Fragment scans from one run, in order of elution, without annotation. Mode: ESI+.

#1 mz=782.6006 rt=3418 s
strong (>30%): 723.534
medium (5-30%): 184.082 599.496

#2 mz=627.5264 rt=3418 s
strong (>30%): 91.053 93.069 95.084 105.069 109.100 119.084 133.100 341.301
medium (5-30%): 97.064 97.100 107.084 111.116 117.068 121.100 123.115 129.068 131.084 145.099 147.115 161.130 171.115 203.176

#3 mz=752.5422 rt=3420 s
strong (>30%): 95.084 387.285 388.288 389.290
medium (5-30%): 91.053 93.069 97.100 105.069 107.084 109.100 119.084 120.087 121.099 131.084 133.099 184.071 266.281 267.284 360.257 363.285 364.256 365.260

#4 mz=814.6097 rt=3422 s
strong (>30%): 183.982
medium (5-30%): 184.994 186.009 629.528 634.674 652.839 755.605 771.570 796.752
weak (<5%): 460.433 523.352 531.523 603.805 632.782 673.587 691.431 727.728

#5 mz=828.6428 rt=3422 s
strong (>30%): 769.524
medium (5-30%): 339.304 460.551 489.259 490.212 531.733 574.359 603.540 645.679 773.149 773.926 785.796
weak (<5%): 241.196 523.377 687.533 811.057

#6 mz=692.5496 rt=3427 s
strong (>30%): 339.208 373.146 378.191 427.258

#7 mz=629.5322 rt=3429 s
strong (>30%): 341.306 342.310 343.286
medium (5-30%): 270.239
weak (<5%): 269.221

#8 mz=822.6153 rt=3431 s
strong (>30%): 183.967
medium (5-30%): 184.994 186.086
weak (<5%): 639.560 763.564

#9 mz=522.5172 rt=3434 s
strong (>30%): 522.517
medium (5-30%): 256.260 266.281 284.291
weak (<5%): 95.085 97.100 109.100 123.116 280.260 504.508

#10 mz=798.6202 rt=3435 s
strong (>30%): 183.968 185.058 739.407
medium (5-30%): 509.347 657.829 755.632
weak (<5%): 533.193 743.622

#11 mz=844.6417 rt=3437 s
strong (>30%): 784.758 785.653
medium (5-30%): 184.050 335.968 411.323 473.320 490.306 560.344 578.293 579.049 604.468 659.779 660.591 661.555 662.540 703.849 741.928
weak (<5%): 520.332 789.500

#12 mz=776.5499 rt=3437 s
strong (>30%): 184.076 390.314
medium (5-30%): 185.062 186.187 418.434 652.714 758.793
weak (<5%): 388.406

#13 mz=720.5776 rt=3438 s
strong (>30%): 184.073 282.332 677.781
medium (5-30%): 385.301 434.517 440.521 452.366 481.795 566.621 582.305 637.306 675.645 690.229

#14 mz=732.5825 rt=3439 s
strong (>30%): 183.998
medium (5-30%): 185.049 266.262 609.649
weak (<5%): 592.726

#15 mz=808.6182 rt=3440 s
strong (>30%): 749.543
medium (5-30%): 184.066 625.577
weak (<5%): 750.334

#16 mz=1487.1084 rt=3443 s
strong (>30%): 718.615 770.661
medium (5-30%): 603.646 719.635 732.750 744.626 768.633 769.643 784.669 901.604 1429.282
weak (<5%): 771.498 953.835

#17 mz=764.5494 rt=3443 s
strong (>30%): 184.071
medium (5-30%): 124.998 185.075 186.075 280.296 387.284
weak (<5%): 91.053 93.069 95.084 105.069 107.084 119.084 187.079 306.311

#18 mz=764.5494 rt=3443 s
strong (>30%): 666.557 705.760 746.686
medium (5-30%): 184.081 344.370 378.447 388.189 479.355 481.307 498.394 500.290 594.298

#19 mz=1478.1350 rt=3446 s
strong (>30%): 718.633 758.671 759.679 760.666
medium (5-30%): 692.682 719.646 720.725 732.627 733.662 734.602 744.623 745.652 774.643 786.596 901.607 943.769 1419.326
weak (<5%): 707.660 746.800 772.761 773.734 1418.338

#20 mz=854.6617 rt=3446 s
strong (>30%): 404.158 480.273 795.849
medium (5-30%): 184.117 348.210 517.455 549.266 550.637 603.623 777.935 823.233 827.426

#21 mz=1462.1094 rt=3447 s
strong (>30%): 718.624 744.582
medium (5-30%): 682.492 732.604 758.731 770.530 784.661 842.909 901.625 927.303
weak (<5%): 656.745 719.914 763.990

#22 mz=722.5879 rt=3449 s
strong (>30%): 184.066 185.156 576.773 599.626
medium (5-30%): 186.069 482.359 597.636 598.468 625.620 705.547

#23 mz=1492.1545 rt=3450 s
strong (>30%): 718.609 720.668 721.610 770.623 771.640 774.634
medium (5-30%): 722.633 732.628 734.624 744.727 745.673 746.633 747.715 748.606 759.706 760.621 772.653 785.676 788.696 957.659 1432.199 1433.224

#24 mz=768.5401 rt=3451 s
strong (>30%): 184.029 627.603 709.693
medium (5-30%): 709.025 725.656 750.620
weak (<5%): 446.186 464.239 528.399 585.614

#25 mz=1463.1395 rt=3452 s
strong (>30%): 720.662 721.623 744.633 745.646
medium (5-30%): 718.677 719.790 734.681 746.668 758.631 759.634 903.754 927.672
weak (<5%): 735.630 928.693 1405.161 1406.231

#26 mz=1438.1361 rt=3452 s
strong (>30%): 718.605 720.601
medium (5-30%): 719.622 732.588 734.661 901.707 903.652
weak (<5%): 721.302 1379.126

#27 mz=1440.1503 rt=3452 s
strong (>30%): 720.640 721.626
medium (5-30%): 718.667 719.677 722.633 734.657 903.691
weak (<5%): 732.641 733.644 735.676 1380.144 1381.171

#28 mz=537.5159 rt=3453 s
strong (>30%): 282.276
medium (5-30%): 95.084 109.100 281.292 299.302
weak (<5%): 97.100 297.274 537.518

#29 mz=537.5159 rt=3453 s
strong (>30%): 225.217 263.248 281.280 297.361
medium (5-30%): 141.187 155.166 169.160 239.149 257.290 519.624
weak (<5%): 179.228 529.257

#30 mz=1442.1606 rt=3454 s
strong (>30%): 720.663 721.643 722.611
medium (5-30%): 734.604 735.673 903.685 904.691
weak (<5%): 723.461 736.717 905.745 1382.106 1383.203

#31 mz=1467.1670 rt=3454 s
strong (>30%): 720.680 721.660 722.649 745.680 746.660 747.633
medium (5-30%): 719.807 723.620 734.712 735.651 736.706 744.676 748.467 759.669 760.649 761.670 904.685 929.710 930.688 1407.211 1408.211
weak (<5%): 928.671

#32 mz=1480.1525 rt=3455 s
strong (>30%): 720.634 759.652 760.619
medium (5-30%): 718.617 719.719 721.620 722.650 734.613 735.678 758.641 761.583 774.635 943.733 1421.140
weak (<5%): 733.664 772.757 773.687 775.659 903.797 904.750 942.792 1420.196

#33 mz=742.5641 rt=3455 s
strong (>30%): 537.517 683.489
medium (5-30%): 146.980 184.071 559.498 742.562
weak (<5%): 682.475

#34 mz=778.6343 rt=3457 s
strong (>30%): 184.071 185.074 186.075
medium (5-30%): 187.079

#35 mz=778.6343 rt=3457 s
strong (>30%): 184.063 186.130 637.733 719.660 748.711 760.695
medium (5-30%): 187.117 225.284 334.268 386.457 390.299 464.406 465.416 466.540 476.500 478.457 492.685 495.288 531.962 537.811 540.681 735.806

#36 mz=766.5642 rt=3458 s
strong (>30%): 146.980 184.071 707.489
medium (5-30%): 95.084 109.100 121.100 135.115 279.265 561.516 583.498 625.509
weak (<5%): 97.064 97.100 164.006 603.526 766.562

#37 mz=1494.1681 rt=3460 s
strong (>30%): 720.669 746.704 747.676 748.676 774.690
medium (5-30%): 719.992 721.631 722.653 734.696 745.738 749.731 760.697 761.724 771.615 773.736 775.676 788.779 929.798 930.738 957.770 1434.169 1435.210

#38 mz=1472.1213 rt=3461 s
strong (>30%): 722.686 750.716 1111.556 1112.293
medium (5-30%): 603.506 720.689 721.604 723.763 724.709 725.753 736.809 737.739 747.643 748.769 749.729 751.766 931.706 1112.968 1343.133
weak (<5%): 762.795 763.910 764.719

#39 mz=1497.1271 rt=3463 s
strong (>30%): 720.738 721.683 722.645 723.731 734.774 775.604 776.647 777.770 1124.504 1125.474 1136.782 1137.643
medium (5-30%): 748.753 749.750 750.707 774.630 789.701 790.696 1138.454 1139.456 1438.173 1439.210

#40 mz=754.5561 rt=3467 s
strong (>30%): 389.300 390.303 391.306
medium (5-30%): 91.053 93.069 95.084 105.068 107.084 109.100 119.084 121.100 135.115 184.070 266.281 267.284 364.257 365.260 366.263
weak (<5%): 133.099 164.006 268.288 464.344

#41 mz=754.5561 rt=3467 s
strong (>30%): 538.725 724.229 735.731
medium (5-30%): 389.445 455.811 466.555 488.448 513.416 537.837 549.858 613.577 629.587 676.566

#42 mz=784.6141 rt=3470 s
strong (>30%): 184.024 660.586 725.521
medium (5-30%): 198.152 305.168 600.529 778.123

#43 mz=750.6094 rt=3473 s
strong (>30%): 184.071 185.074 186.075
medium (5-30%): 187.079
weak (<5%): 124.998

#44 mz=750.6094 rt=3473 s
strong (>30%): 184.013 185.042 186.009
medium (5-30%): 187.104 364.306 387.390 390.346
weak (<5%): 392.392 464.349 626.683 632.560 732.777

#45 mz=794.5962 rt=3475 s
strong (>30%): 184.051 735.697
medium (5-30%): 526.401 611.412 697.044
weak (<5%): 460.400

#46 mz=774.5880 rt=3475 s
strong (>30%): 184.075 731.545
medium (5-30%): 509.306 633.545 757.739
weak (<5%): 611.643 651.616

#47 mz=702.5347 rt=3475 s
strong (>30%): 339.285
medium (5-30%): 266.281 313.270 364.257
weak (<5%): 95.084 135.115 265.249

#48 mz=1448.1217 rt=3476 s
strong (>30%): 184.071
medium (5-30%): 101.995 179.941 181.801 350.059 403.841 416.124 480.257 553.514 577.323 613.741 665.354 743.008 799.173 1185.260 1189.927 1200.810 1237.190 1298.482 1317.444 1383.031 1414.390

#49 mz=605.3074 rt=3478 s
strong (>30%): 223.155 241.177 279.074 319.327 531.359 549.332
medium (5-30%): 137.061 139.170 154.060 159.144 165.145 203.255 242.285 256.134 264.271 267.308 297.198 343.109 355.250 388.370 437.171 493.402

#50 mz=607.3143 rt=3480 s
strong (>30%): 607.313
medium (5-30%): 279.111 280.114 281.116
weak (<5%): 223.048 224.051 241.059 242.063 297.120 298.126 299.127 335.173 336.177 337.177 343.082 344.085 345.087 354.188 401.153 494.186 495.186 551.253

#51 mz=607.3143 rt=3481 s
strong (>30%): 279.060 280.076 336.156 337.166 495.214 551.265
medium (5-30%): 222.994 224.094 241.013 242.016 271.160 272.187 273.233 281.063 297.077 298.150 299.073 335.147 355.195 439.201 494.185 550.270

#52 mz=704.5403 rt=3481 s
strong (>30%): 184.071 339.285 340.288 341.292
medium (5-30%): 121.100 266.280 267.284 364.256 365.259 366.263
weak (<5%): 95.085 97.100 109.100 135.115 185.075 268.287 313.268 314.273 315.274

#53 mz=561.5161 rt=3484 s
strong (>30%): 93.069 95.084 109.100 121.100 135.115 279.265
medium (5-30%): 97.064 97.100 107.084 111.115 123.116 149.130 543.511 561.523
weak (<5%): 91.053 111.079 137.130 151.147 163.146 344.917

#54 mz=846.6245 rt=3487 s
strong (>30%): 184.119 787.635
medium (5-30%): 220.163 308.206 583.352 639.587 663.570 732.658 783.565 829.573
weak (<5%): 418.838 564.131

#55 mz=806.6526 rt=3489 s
strong (>30%): 623.663 665.670 736.130 747.663
medium (5-30%): 184.090 582.350 617.331 786.617 788.982 793.549 804.409

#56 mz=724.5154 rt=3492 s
strong (>30%): 164.006 184.071 185.074 186.075 681.474
medium (5-30%): 120.965 145.996 187.079 279.265 386.239 441.232 561.516 583.497 724.515
weak (<5%): 95.084 121.100 135.115 361.269

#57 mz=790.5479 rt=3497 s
strong (>30%): 184.071
medium (5-30%): 185.075 186.075 308.328 406.304 649.509
weak (<5%): 164.006 605.543

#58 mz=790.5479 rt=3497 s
strong (>30%): 605.685 607.646 667.600
medium (5-30%): 184.137 345.243 371.269 404.335 442.240 452.194 508.448 522.276 587.519 692.505 731.630 776.554
weak (<5%): 772.858

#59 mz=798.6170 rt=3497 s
strong (>30%): 184.052 755.558
medium (5-30%): 185.028 186.117 591.681 613.776 657.584 675.698 739.657
weak (<5%): 414.307 756.258

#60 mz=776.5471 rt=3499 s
strong (>30%): 184.071 385.268
medium (5-30%): 185.074 186.075 294.312 392.286
weak (<5%): 119.084 124.998 187.079

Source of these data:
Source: Homo sapiens
MS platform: LTQ Orbitrap Velos
Study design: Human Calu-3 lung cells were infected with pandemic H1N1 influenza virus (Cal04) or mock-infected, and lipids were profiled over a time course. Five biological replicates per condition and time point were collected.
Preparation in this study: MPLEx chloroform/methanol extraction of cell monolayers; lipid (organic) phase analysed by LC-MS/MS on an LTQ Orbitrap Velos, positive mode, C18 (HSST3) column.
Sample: method: lipidomics LC-MS/MS, positive mode, C18 column, LTQ Orbitrap Velos; treatment: pandemic H1N1 influenza virus (Cal04); extract: MPLEx chloroform/methanol, organic phase (lipids); material: cultured lung cells, lipid extract; strain: Calu-3; time: 7 h
Dataset: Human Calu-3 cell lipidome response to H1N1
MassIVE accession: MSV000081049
